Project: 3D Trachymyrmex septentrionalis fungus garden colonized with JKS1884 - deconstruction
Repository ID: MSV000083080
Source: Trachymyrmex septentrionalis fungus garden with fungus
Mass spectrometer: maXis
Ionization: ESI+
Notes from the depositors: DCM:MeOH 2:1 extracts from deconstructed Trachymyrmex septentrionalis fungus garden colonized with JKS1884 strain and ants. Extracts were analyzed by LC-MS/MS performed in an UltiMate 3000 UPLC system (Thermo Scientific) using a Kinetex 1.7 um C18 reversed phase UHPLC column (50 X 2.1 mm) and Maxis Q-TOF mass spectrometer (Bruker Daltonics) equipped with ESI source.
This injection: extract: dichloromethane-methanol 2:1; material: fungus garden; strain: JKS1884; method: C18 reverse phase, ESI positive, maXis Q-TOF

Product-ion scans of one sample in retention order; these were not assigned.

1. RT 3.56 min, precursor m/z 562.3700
m/z | Abundance
:--- | :---
100.115 | 9
101.116 | 2
114.130 | 13
120.085 | 5
175.121 | 6
178.050 | 22
185.104 | 3
192.067 | 6
233.166 | 7
234.112 | 100
234.166 | 3
235.115 | 23
236.119 | 3
261.160 | 3
268.099 | 7
280.118 | 18
281.124 | 9
302.222 | 6
336.086 | 3
388.257 | 9
562.372 | 12

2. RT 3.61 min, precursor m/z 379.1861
m/z | Abundance
:--- | :---
121.104 | 2
166.049 | 14
178.051 | 18
220.098 | 100
221.101 | 12
222.074 | 2
234.112 | 34
235.116 | 4
250.072 | 2
286.188 | 3

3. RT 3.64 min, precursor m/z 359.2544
m/z | Abundance
:--- | :---
100.114 | 31
101.119 | 2
114.129 | 10
120.082 | 20
128.109 | 2
128.144 | 100
129.147 | 9
175.119 | 16
185.103 | 9
233.165 | 21
234.168 | 3
247.181 | 2
261.160 | 5
285.191 | 5
302.218 | 9

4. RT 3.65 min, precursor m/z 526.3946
m/z | Abundance
:--- | :---
100.115 | 5
114.128 | 8
118.124 | 7
128.147 | 3
199.180 | 25
200.145 | 5
200.182 | 4
201.124 | 4
203.075 | 6
215.141 | 5
215.176 | 100
216.179 | 10
221.080 | 4
223.096 | 4
227.177 | 22
233.165 | 4
237.174 | 5
245.120 | 4
246.035 | 6
249.162 | 4
275.169 | 5
302.151 | 5

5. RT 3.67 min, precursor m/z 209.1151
m/z | Abundance
:--- | :---
113.964 | 6
119.087 | 6
120.045 | 100
120.078 | 7
121.050 | 17
130.039 | 12
137.005 | 20
137.057 | 7
138.051 | 6
144.097 | 7
146.058 | 21
178.033 | 45
179.031 | 7
188.974 | 6
191.030 | 6
205.033 | 6

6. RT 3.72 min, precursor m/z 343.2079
m/z | Abundance
:--- | :---
101.027 | 6
103.060 | 8
107.088 | 9
113.073 | 8
114.129 | 70
119.049 | 5
120.082 | 31
130.099 | 6
145.051 | 7
159.075 | 13
165.019 | 27
175.117 | 6
182.077 | 7
201.128 | 6
202.105 | 16
220.072 | 10
246.134 | 6
264.065 | 8
266.080 | 100
267.086 | 26
277.179 | 7
343.206 | 53

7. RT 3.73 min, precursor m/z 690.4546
m/z | Abundance
:--- | :---
114.096 | 19
114.128 | 91
115.134 | 12
157.133 | 16
194.076 | 10
199.183 | 13
229.120 | 10
261.194 | 43
271.186 | 12
289.191 | 74
290.191 | 34
299.165 | 40
341.219 | 10
357.212 | 13
402.274 | 100
403.286 | 25
404.273 | 11
412.253 | 19
515.360 | 63
516.360 | 44
540.007 | 12
690.449 | 17

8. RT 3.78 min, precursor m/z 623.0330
m/z | Abundance
:--- | :---
269.937 | 4
289.944 | 6
291.941 | 4
329.958 | 4
331.954 | 11
351.961 | 8
353.956 | 5
373.966 | 4
393.970 | 25
395.966 | 4
413.977 | 16
415.972 | 15
455.989 | 20
457.984 | 6
475.995 | 21
477.990 | 38
478.986 | 5
540.006 | 100
541.010 | 12
558.018 | 36
559.021 | 4
623.032 | 92

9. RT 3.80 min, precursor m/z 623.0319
m/z | Abundance
:--- | :---
287.948 | 5
289.944 | 8
291.939 | 5
329.958 | 5
331.953 | 12
351.959 | 9
353.955 | 5
373.966 | 5
393.970 | 23
395.969 | 4
413.976 | 14
415.974 | 15
455.987 | 22
457.982 | 6
475.995 | 21
477.989 | 38
478.988 | 6
540.005 | 100
541.007 | 12
558.016 | 31
559.017 | 4
623.032 | 90

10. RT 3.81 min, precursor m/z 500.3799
m/z | Abundance
:--- | :---
118.125 | 19
143.119 | 24
144.122 | 2
157.099 | 5
171.115 | 4
185.165 | 100
186.168 | 10
213.160 | 77
214.163 | 11
216.122 | 3
231.208 | 14
242.187 | 6
252.167 | 4
253.225 | 4
270.180 | 91
270.218 | 9
271.185 | 10
288.227 | 4
355.269 | 9
356.273 | 3
383.267 | 3
397.273 | 7

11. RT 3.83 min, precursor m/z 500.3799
m/z | Abundance
:--- | :---
118.124 | 32
120.084 | 9
143.119 | 28
144.100 | 4
157.097 | 8
185.167 | 97
186.173 | 8
213.161 | 100
214.165 | 8
221.075 | 5
231.209 | 5
242.187 | 4
252.168 | 8
253.225 | 6
260.164 | 8
270.181 | 67
271.182 | 10
288.229 | 5
341.180 | 4
355.269 | 7
383.272 | 4
397.279 | 5

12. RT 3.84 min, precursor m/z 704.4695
m/z | Abundance
:--- | :---
114.129 | 69
115.134 | 12
156.099 | 5
224.162 | 7
241.193 | 3
261.197 | 17
286.174 | 7
289.191 | 56
290.194 | 8
303.124 | 5
303.200 | 14
371.235 | 7
374.286 | 6
402.274 | 100
403.278 | 21
404.278 | 6
423.168 | 4
447.227 | 3
529.374 | 78
530.377 | 29
531.381 | 6
704.461 | 7

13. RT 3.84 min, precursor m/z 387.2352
m/z | Abundance
:--- | :---
105.032 | 5
109.077 | 6
114.128 | 8
125.098 | 6
130.067 | 5
133.099 | 8
157.069 | 5
160.119 | 5
173.078 | 11
173.134 | 8
183.153 | 7
187.059 | 5
197.073 | 5
237.132 | 9
247.152 | 5
275.187 | 8
293.111 | 5
296.158 | 6
359.071 | 5
369.228 | 4
370.228 | 6
387.234 | 100

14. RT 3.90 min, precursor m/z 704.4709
m/z | Abundance
:--- | :---
114.129 | 100
115.132 | 8
224.164 | 10
241.190 | 5
261.199 | 15
262.199 | 7
286.178 | 5
289.190 | 52
290.198 | 5
291.197 | 6
303.201 | 8
371.226 | 7
386.183 | 4
402.208 | 4
402.276 | 83
403.277 | 23
440.170 | 8
529.375 | 65
530.375 | 17
531.377 | 8
644.012 | 11
645.017 | 6

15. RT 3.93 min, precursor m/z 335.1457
m/z | Abundance
:--- | :---
119.051 | 5
123.120 | 26
131.090 | 5
143.089 | 9
145.049 | 19
159.062 | 9
159.125 | 9
175.055 | 12
195.119 | 6
201.129 | 7
202.108 | 32
203.105 | 6
205.087 | 6
216.125 | 27
230.124 | 6
273.183 | 5
277.095 | 7
291.150 | 6
292.164 | 7
298.203 | 5
333.180 | 10
335.149 | 100

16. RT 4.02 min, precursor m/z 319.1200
m/z | Abundance
:--- | :---
103.051 | 10
133.063 | 9
145.102 | 9
146.067 | 13
147.080 | 12
159.112 | 9
163.041 | 8
173.130 | 9
175.112 | 100
176.117 | 26
185.131 | 9
200.072 | 8
201.127 | 11
202.122 | 9
203.078 | 9
203.101 | 8
218.070 | 10
227.124 | 8
229.083 | 9
233.150 | 10
271.162 | 9
274.144 | 13

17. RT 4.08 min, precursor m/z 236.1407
m/z | Abundance
:--- | :---
97.064 | 3
105.070 | 8
107.085 | 4
123.118 | 4
126.014 | 2
133.102 | 2
136.053 | 54
137.057 | 6
138.050 | 14
142.124 | 100
143.127 | 4
148.072 | 2
153.043 | 2
161.096 | 4
167.031 | 4
187.944 | 2
189.095 | 3
190.098 | 3
191.091 | 2
191.120 | 5
193.106 | 4
236.143 | 8

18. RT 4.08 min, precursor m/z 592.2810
m/z | Abundance
:--- | :---
100.115 | 13
114.107 | 3
114.129 | 100
115.134 | 8
120.083 | 3
128.144 | 6
185.100 | 3
217.069 | 6
231.017 | 4
233.164 | 3
261.163 | 4
279.192 | 4
286.188 | 3
302.216 | 4
307.027 | 3
388.259 | 17
389.262 | 7
402.274 | 4
416.300 | 3
562.371 | 28
563.370 | 9
564.367 | 4

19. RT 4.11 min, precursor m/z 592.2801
m/z | Abundance
:--- | :---
101.118 | 4
114.129 | 100
115.134 | 8
175.119 | 4
185.104 | 6
216.122 | 4
220.099 | 4
231.013 | 4
233.169 | 7
243.136 | 4
261.158 | 4
286.182 | 4
291.089 | 4
302.134 | 4
352.750 | 5
388.261 | 11
402.270 | 4
415.296 | 4
427.113 | 4
562.366 | 22
563.370 | 10
590.383 | 4

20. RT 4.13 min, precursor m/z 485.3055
m/z | Abundance
:--- | :---
114.129 | 100
115.132 | 12
157.102 | 5
175.077 | 6
175.121 | 11
178.061 | 4
203.070 | 9
221.082 | 27
227.105 | 4
227.176 | 6
233.009 | 6
233.165 | 12
245.116 | 9
261.160 | 6
263.129 | 8
288.206 | 4
289.190 | 6
374.239 | 24
375.249 | 5
380.148 | 19
402.271 | 5
455.252 | 7

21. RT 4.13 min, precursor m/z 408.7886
m/z | Abundance
:--- | :---
100.113 | 32
114.128 | 100
115.131 | 9
120.084 | 7
128.142 | 8
175.119 | 7
185.103 | 6
218.132 | 5
233.165 | 14
234.163 | 5
238.012 | 4
253.152 | 4
261.156 | 9
263.119 | 4
271.175 | 6
288.203 | 11
289.202 | 4
302.211 | 6
321.070 | 5
323.118 | 7
388.259 | 16
389.274 | 5

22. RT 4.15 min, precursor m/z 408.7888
m/z | Abundance
:--- | :---
100.113 | 12
114.129 | 100
120.079 | 13
128.109 | 4
133.072 | 6
175.120 | 10
211.146 | 4
224.165 | 6
233.165 | 15
234.171 | 8
253.079 | 4
261.156 | 12
279.100 | 4
285.192 | 8
288.204 | 13
302.209 | 8
321.064 | 6
353.080 | 4
388.255 | 15
389.260 | 6
398.281 | 5
400.191 | 4

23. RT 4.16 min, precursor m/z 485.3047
m/z | Abundance
:--- | :---
114.128 | 100
120.082 | 10
130.062 | 9
159.084 | 6
175.121 | 7
201.130 | 6
221.084 | 29
233.169 | 11
245.120 | 14
251.066 | 8
261.160 | 10
263.132 | 6
271.171 | 7
287.118 | 7
324.185 | 7
331.212 | 6
334.147 | 8
374.242 | 18
380.149 | 13
482.256 | 7
483.288 | 8
485.305 | 11

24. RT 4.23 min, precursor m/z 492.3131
m/z | Abundance
:--- | :---
100.113 | 21
114.129 | 100
115.131 | 6
120.083 | 4
175.119 | 10
185.104 | 4
203.071 | 7
217.123 | 7
221.081 | 29
227.106 | 3
233.166 | 8
235.131 | 3
245.118 | 7
261.159 | 3
263.128 | 5
289.190 | 6
302.217 | 5
388.259 | 19
389.260 | 5
402.275 | 5
455.247 | 7
465.232 | 4

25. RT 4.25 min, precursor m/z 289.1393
m/z | Abundance
:--- | :---
95.087 | 5
105.073 | 5
121.102 | 3
123.116 | 5
124.111 | 5
127.114 | 3
145.049 | 7
159.069 | 38
160.073 | 6
172.078 | 11
173.078 | 9
175.109 | 4
185.082 | 4
187.007 | 3
187.098 | 3
202.108 | 26
205.127 | 4
246.140 | 5
248.109 | 4
270.185 | 100
271.188 | 14
284.183 | 4

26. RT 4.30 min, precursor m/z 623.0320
m/z | Abundance
:--- | :---
125.992 | 4
287.948 | 5
289.943 | 6
291.938 | 5
329.959 | 5
331.954 | 12
333.950 | 5
351.960 | 9
353.957 | 5
393.970 | 27
413.978 | 15
415.973 | 15
455.990 | 21
457.985 | 7
475.994 | 23
477.991 | 40
478.988 | 5
540.009 | 98
541.009 | 11
558.020 | 33
559.024 | 5
623.035 | 100

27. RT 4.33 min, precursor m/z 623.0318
m/z | Abundance
:--- | :---
289.944 | 7
290.927 | 4
291.938 | 5
311.948 | 4
329.957 | 4
331.954 | 10
351.962 | 8
353.956 | 5
373.965 | 4
393.972 | 22
413.976 | 15
415.973 | 12
455.988 | 20
457.982 | 7
475.993 | 21
477.989 | 40
478.986 | 4
540.006 | 100
541.009 | 13
558.017 | 30
559.017 | 5
623.032 | 94

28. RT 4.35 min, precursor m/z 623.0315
m/z | Abundance
:--- | :---
289.943 | 6
291.939 | 4
331.954 | 11
333.951 | 4
351.960 | 8
353.955 | 5
373.965 | 4
393.969 | 22
395.965 | 4
411.980 | 4
413.975 | 13
415.972 | 12
455.986 | 19
457.983 | 6
475.993 | 19
477.990 | 35
478.987 | 4
540.007 | 100
541.010 | 11
558.017 | 32
559.021 | 4
623.033 | 93

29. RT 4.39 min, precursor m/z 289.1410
m/z | Abundance
:--- | :---
119.052 | 8
121.102 | 4
123.047 | 6
136.077 | 100
145.048 | 5
147.043 | 10
148.078 | 4
165.055 | 28
171.120 | 4
172.074 | 11
173.079 | 11
174.080 | 4
178.085 | 4
182.078 | 8
191.104 | 5
201.168 | 11
202.109 | 17
203.070 | 4
203.115 | 4
204.138 | 13
216.129 | 4
287.183 | 18

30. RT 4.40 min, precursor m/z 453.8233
m/z | Abundance
:--- | :---
111.085 | 5
118.124 | 11
171.149 | 26
183.149 | 53
184.151 | 10
185.164 | 20
197.130 | 5
199.143 | 28
201.160 | 47
211.144 | 100
212.147 | 12
213.162 | 11
215.175 | 80
216.180 | 7
284.194 | 8
310.210 | 5
324.226 | 70
325.229 | 12
337.248 | 5
340.077 | 9
409.283 | 22
410.279 | 8

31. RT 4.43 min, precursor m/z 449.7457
m/z | Abundance
:--- | :---
130.067 | 7
157.077 | 18
158.077 | 7
159.092 | 13
159.114 | 91
170.060 | 11
187.109 | 11
188.074 | 13
206.104 | 9
211.147 | 9
269.104 | 15
270.159 | 100
271.161 | 20
298.153 | 66
299.152 | 7
302.152 | 35
303.152 | 7
353.145 | 26
354.148 | 15
411.233 | 18
441.187 | 24
448.227 | 28

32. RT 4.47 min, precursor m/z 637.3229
m/z | Abundance
:--- | :---
116.076 | 3
224.202 | 3
268.097 | 100
269.101 | 23
296.092 | 83
297.096 | 19
298.102 | 3
381.178 | 2
409.174 | 11
410.177 | 3
538.247 | 3
602.014 | 3

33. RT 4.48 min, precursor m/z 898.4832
m/z | Abundance
:--- | :---
183.149 | 11
270.162 | 54
277.178 | 25
298.155 | 57
302.148 | 64
303.157 | 14
324.226 | 29
411.238 | 95
412.242 | 18
415.233 | 29
441.196 | 12
486.212 | 25
544.276 | 14
595.383 | 13
622.030 | 30
680.430 | 15
681.452 | 13
712.382 | 100
713.387 | 36
757.405 | 11
870.492 | 15
898.475 | 40

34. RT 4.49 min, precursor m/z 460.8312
m/z | Abundance
:--- | :---
118.123 | 5
183.150 | 51
184.149 | 6
185.165 | 32
186.169 | 6
199.183 | 3
211.143 | 100
212.146 | 11
213.160 | 36
214.161 | 4
215.175 | 75
216.181 | 6
227.177 | 2
298.209 | 6
323.236 | 3
324.227 | 77
325.230 | 10
381.278 | 3
395.269 | 5
409.281 | 18
423.312 | 3
437.309 | 4

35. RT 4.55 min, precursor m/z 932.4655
m/z | Abundance
:--- | :---
302.150 | 81
303.151 | 20
304.144 | 23
332.139 | 71
333.146 | 16
415.232 | 17
417.234 | 8
441.193 | 10
442.190 | 7
445.221 | 97
446.224 | 17
447.237 | 9
478.243 | 27
479.248 | 7
486.214 | 18
633.291 | 8
746.368 | 100
747.371 | 34
748.366 | 15
904.456 | 10
905.474 | 17
932.478 | 38

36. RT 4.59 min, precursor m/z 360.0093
m/z | Abundance
:--- | :---
102.094 | 54
119.042 | 34
123.120 | 80
124.120 | 42
133.067 | 34
136.087 | 34
155.036 | 100
160.100 | 32
180.152 | 46
202.109 | 45
203.036 | 48
216.122 | 83
217.099 | 57
232.074 | 40
242.127 | 33
246.089 | 38
247.101 | 34
277.096 | 49
327.178 | 36
340.281 | 43
354.200 | 50
357.229 | 41

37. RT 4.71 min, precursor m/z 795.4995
m/z | Abundance
:--- | :---
114.097 | 3
114.130 | 8
142.085 | 8
147.042 | 4
229.153 | 11
242.149 | 8
270.145 | 100
271.146 | 15
272.148 | 5
277.142 | 3
341.225 | 8
355.226 | 6
383.229 | 56
384.232 | 18
385.231 | 5
426.272 | 3
454.312 | 3
482.301 | 52
483.292 | 18
484.293 | 6
567.353 | 20
568.333 | 5

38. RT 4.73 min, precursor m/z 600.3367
m/z | Abundance
:--- | :---
169.109 | 5
171.089 | 6
173.136 | 5
178.025 | 5
191.044 | 5
258.059 | 6
271.209 | 10
300.062 | 23
301.065 | 5
302.079 | 10
308.126 | 5
325.136 | 6
335.220 | 5
349.205 | 6
351.186 | 5
385.252 | 5
461.138 | 5
515.097 | 7
557.108 | 16
558.115 | 7
573.338 | 8
600.336 | 100

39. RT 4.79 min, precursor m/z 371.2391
m/z | Abundance
:--- | :---
136.995 | 2
138.976 | 2
142.060 | 3
145.050 | 3
153.987 | 2
173.080 | 7
187.059 | 8
219.174 | 8
221.127 | 2
225.112 | 2
243.176 | 3
245.201 | 2
252.139 | 2
280.152 | 2
306.210 | 3
313.232 | 3
353.225 | 19
354.237 | 3
361.208 | 4
361.698 | 2
369.710 | 2
371.239 | 100

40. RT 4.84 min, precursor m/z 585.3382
m/z | Abundance
:--- | :---
123.118 | 10
159.064 | 10
184.099 | 3
202.107 | 17
216.123 | 100
217.128 | 8
242.137 | 3
298.202 | 3
324.213 | 8
371.219 | 18
372.212 | 4
585.333 | 12

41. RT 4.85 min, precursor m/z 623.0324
m/z | Abundance
:--- | :---
269.935 | 4
287.946 | 6
289.943 | 7
291.938 | 5
331.953 | 11
333.949 | 4
351.959 | 10
353.954 | 6
393.970 | 23
395.967 | 4
413.976 | 14
415.972 | 17
455.986 | 19
457.983 | 6
475.994 | 24
477.988 | 39
478.985 | 5
540.005 | 100
541.010 | 11
558.017 | 36
559.019 | 5
623.032 | 90

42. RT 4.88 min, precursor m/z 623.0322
m/z | Abundance
:--- | :---
125.992 | 4
287.947 | 4
289.945 | 7
291.938 | 5
329.956 | 4
331.954 | 11
351.960 | 8
353.955 | 5
393.970 | 22
395.966 | 4
413.976 | 15
415.973 | 15
455.989 | 22
457.984 | 7
475.995 | 24
477.989 | 41
478.989 | 5
540.007 | 100
541.008 | 11
558.017 | 36
559.019 | 4
623.033 | 95

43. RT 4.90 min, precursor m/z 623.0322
m/z | Abundance
:--- | :---
269.938 | 5
287.947 | 5
289.943 | 7
331.954 | 13
333.951 | 4
351.959 | 9
352.947 | 4
353.956 | 6
393.971 | 23
395.964 | 5
413.975 | 17
415.972 | 16
455.988 | 20
457.983 | 7
475.992 | 25
477.988 | 41
478.986 | 4
540.006 | 100
541.007 | 12
558.015 | 35
559.017 | 5
623.031 | 94

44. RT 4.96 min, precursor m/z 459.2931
m/z | Abundance
:--- | :---
95.088 | 6
118.090 | 5
119.087 | 4
145.069 | 3
150.096 | 3
186.102 | 4
217.105 | 8
221.133 | 4
245.093 | 3
255.174 | 4
275.109 | 100
276.113 | 15
282.165 | 3
285.184 | 3
314.177 | 3
351.186 | 3
374.198 | 4
402.304 | 4
409.212 | 3
441.282 | 38
442.280 | 8
459.290 | 100

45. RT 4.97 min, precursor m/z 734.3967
m/z | Abundance
:--- | :---
128.071 | 36
129.075 | 5
139.051 | 100
140.054 | 9
145.098 | 97
146.100 | 7
196.111 | 6
197.093 | 33
214.118 | 45
215.123 | 6
223.073 | 5
266.113 | 15
266.172 | 5
330.243 | 5
335.133 | 5
337.231 | 6
348.255 | 8
362.264 | 9
388.242 | 5
406.258 | 5
452.266 | 6
734.393 | 10

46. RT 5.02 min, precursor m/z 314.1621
m/z | Abundance
:--- | :---
107.049 | 10
125.072 | 35
131.087 | 8
145.047 | 12
146.059 | 44
147.054 | 10
148.078 | 30
160.079 | 37
175.076 | 11
176.067 | 14
189.080 | 31
189.101 | 24
201.104 | 13
203.079 | 29
216.127 | 9
217.096 | 100
218.104 | 64
245.092 | 28
246.079 | 8
246.102 | 27
280.260 | 10
296.206 | 11

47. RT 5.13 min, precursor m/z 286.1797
m/z | Abundance
:--- | :---
130.065 | 13
132.045 | 12
158.061 | 27
159.068 | 69
160.075 | 18
162.055 | 34
172.078 | 58
174.054 | 19
175.063 | 74
176.070 | 38
184.075 | 29
185.080 | 10
188.073 | 11
196.075 | 16
198.092 | 38
199.098 | 15
202.084 | 17
202.107 | 13
210.092 | 16
212.108 | 17
284.164 | 18
286.181 | 100

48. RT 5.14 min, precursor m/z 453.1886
m/z | Abundance
:--- | :---
95.084 | 6
96.095 | 6
122.062 | 6
123.114 | 5
124.084 | 6
131.086 | 6
133.068 | 6
134.052 | 6
148.121 | 5
173.061 | 5
193.081 | 9
242.146 | 5
243.024 | 5
248.153 | 5
275.128 | 6
305.123 | 5
319.109 | 13
349.177 | 5
351.179 | 6
369.200 | 5
395.191 | 5
453.189 | 100

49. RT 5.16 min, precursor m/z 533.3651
m/z | Abundance
:--- | :---
109.102 | 1
144.105 | 1
173.102 | 1
184.078 | 1
189.088 | 2
203.074 | 1
203.106 | 1
205.089 | 1
217.073 | 1
233.150 | 1
236.146 | 3
237.153 | 3
247.083 | 1
347.196 | 1
349.185 | 1
350.174 | 1
384.176 | 1
404.263 | 3
432.214 | 1
496.365 | 1
531.293 | 1
533.365 | 100

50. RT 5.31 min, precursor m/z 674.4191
m/z | Abundance
:--- | :---
142.019 | 3
186.070 | 6
201.093 | 20
202.099 | 3
245.082 | 100
246.087 | 20
247.078 | 5
437.188 | 2

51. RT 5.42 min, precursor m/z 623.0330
m/z | Abundance
:--- | :---
287.945 | 5
289.944 | 7
290.926 | 4
291.938 | 4
331.954 | 11
333.949 | 5
351.959 | 8
353.956 | 5
373.964 | 4
393.969 | 22
413.977 | 15
415.972 | 14
455.988 | 19
457.983 | 7
475.993 | 25
477.989 | 39
478.987 | 5
540.006 | 100
541.008 | 12
558.018 | 36
559.019 | 4
623.033 | 86

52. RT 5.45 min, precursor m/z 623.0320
m/z | Abundance
:--- | :---
287.948 | 4
289.943 | 4
291.938 | 4
329.957 | 4
331.954 | 11
333.951 | 4
351.959 | 8
352.946 | 4
373.967 | 5
393.970 | 22
395.965 | 4
413.978 | 16
415.973 | 13
455.987 | 20
457.985 | 6
475.993 | 20
477.989 | 36
478.984 | 4
540.006 | 100
541.012 | 11
558.017 | 33
623.032 | 90

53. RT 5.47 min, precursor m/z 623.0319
m/z | Abundance
:--- | :---
287.946 | 5
289.943 | 5
290.926 | 4
311.944 | 4
331.953 | 11
351.960 | 7
353.956 | 4
373.965 | 4
393.970 | 19
395.967 | 5
413.977 | 12
415.973 | 13
455.987 | 19
457.983 | 6
475.994 | 21
477.988 | 34
478.987 | 4
540.005 | 97
541.009 | 12
558.016 | 32
559.017 | 3
623.032 | 100

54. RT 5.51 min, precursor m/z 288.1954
m/z | Abundance
:--- | :---
144.046 | 2
145.049 | 1
158.063 | 2
159.069 | 42
160.072 | 6
162.055 | 17
163.060 | 2
172.077 | 10
173.081 | 4
175.062 | 7
176.067 | 3
184.074 | 1
186.056 | 1
186.092 | 14
187.098 | 1
200.108 | 3
202.105 | 1
214.124 | 2
242.157 | 1
270.181 | 3
286.181 | 5
288.195 | 100

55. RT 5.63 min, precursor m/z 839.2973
m/z | Abundance
:--- | :---
241.008 | 6
271.128 | 2
337.152 | 19
338.154 | 4
363.082 | 3
384.147 | 2
431.142 | 100
432.145 | 22
433.142 | 9

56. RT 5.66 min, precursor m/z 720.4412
m/z | Abundance
:--- | :---
128.073 | 13
142.090 | 14
201.158 | 28
256.128 | 27
257.112 | 80
258.113 | 16
270.144 | 39
271.129 | 100
284.157 | 35
294.278 | 88
295.280 | 31
296.301 | 15
313.318 | 16
324.222 | 34
342.197 | 15
369.216 | 15
370.197 | 62
371.300 | 29
384.212 | 20
455.245 | 16
469.260 | 21
617.399 | 17

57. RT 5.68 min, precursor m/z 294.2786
m/z | Abundance
:--- | :---
168.079 | 5
184.076 | 65
185.084 | 100
186.088 | 8

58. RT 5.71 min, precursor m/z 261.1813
m/z | Abundance
:--- | :---
130.063 | 3
133.106 | 3
146.061 | 3
147.075 | 4
148.076 | 4
158.057 | 2
162.066 | 3
172.084 | 3
172.955 | 4
174.055 | 5
175.063 | 100
176.066 | 14
176.092 | 4
177.073 | 5
181.012 | 2
187.060 | 3
188.071 | 27
189.078 | 15
190.959 | 4
200.107 | 3
204.095 | 3
210.025 | 3

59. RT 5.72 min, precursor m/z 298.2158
m/z | Abundance
:--- | :---
158.062 | 2
159.069 | 35
160.074 | 5
172.077 | 22
173.082 | 7
177.039 | 1
184.077 | 7
185.082 | 13
186.091 | 5
187.091 | 1
198.092 | 3
199.097 | 2
200.110 | 2
214.119 | 1
228.135 | 1
254.169 | 1
282.281 | 1
282.321 | 1
296.201 | 3
298.216 | 100

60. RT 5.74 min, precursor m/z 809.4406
m/z | Abundance
:--- | :---
102.056 | 4
128.071 | 5
185.094 | 5
257.113 | 99
258.116 | 13
259.119 | 2
266.149 | 4
284.161 | 14
314.170 | 3
328.186 | 13
341.220 | 2
351.334 | 3
356.182 | 100
357.185 | 20
358.188 | 3
369.212 | 15
370.201 | 5
441.235 | 48
442.237 | 15
455.254 | 2

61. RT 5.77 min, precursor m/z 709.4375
m/z | Abundance
:--- | :---
128.073 | 9
197.129 | 10
201.161 | 25
257.115 | 100
258.120 | 18
284.164 | 30
310.213 | 23
324.230 | 9
342.206 | 11
356.185 | 35
357.186 | 8
369.216 | 63
370.201 | 71
371.202 | 15
395.268 | 38
396.269 | 8
409.284 | 18
441.238 | 25
442.235 | 7
455.253 | 45
456.252 | 11
678.426 | 8

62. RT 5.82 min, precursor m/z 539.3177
m/z | Abundance
:--- | :---
101.072 | 15
104.108 | 15
128.071 | 12
146.982 | 10
184.075 | 4
200.139 | 6
228.133 | 8
256.129 | 100
257.134 | 12
258.133 | 2
327.202 | 3
337.204 | 2
337.270 | 9
355.198 | 25
356.199 | 8
454.264 | 5
473.194 | 3
483.247 | 39
484.244 | 3

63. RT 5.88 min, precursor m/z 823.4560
m/z | Abundance
:--- | :---
102.056 | 3
128.072 | 4
142.088 | 5
257.113 | 60
258.116 | 7
266.148 | 4
271.128 | 49
272.133 | 7
284.161 | 15
342.204 | 11
343.204 | 3
356.183 | 4
369.214 | 21
370.198 | 100
371.202 | 20
372.204 | 4
384.214 | 7
441.235 | 3
455.250 | 51
456.255 | 12
457.256 | 2
469.265 | 5
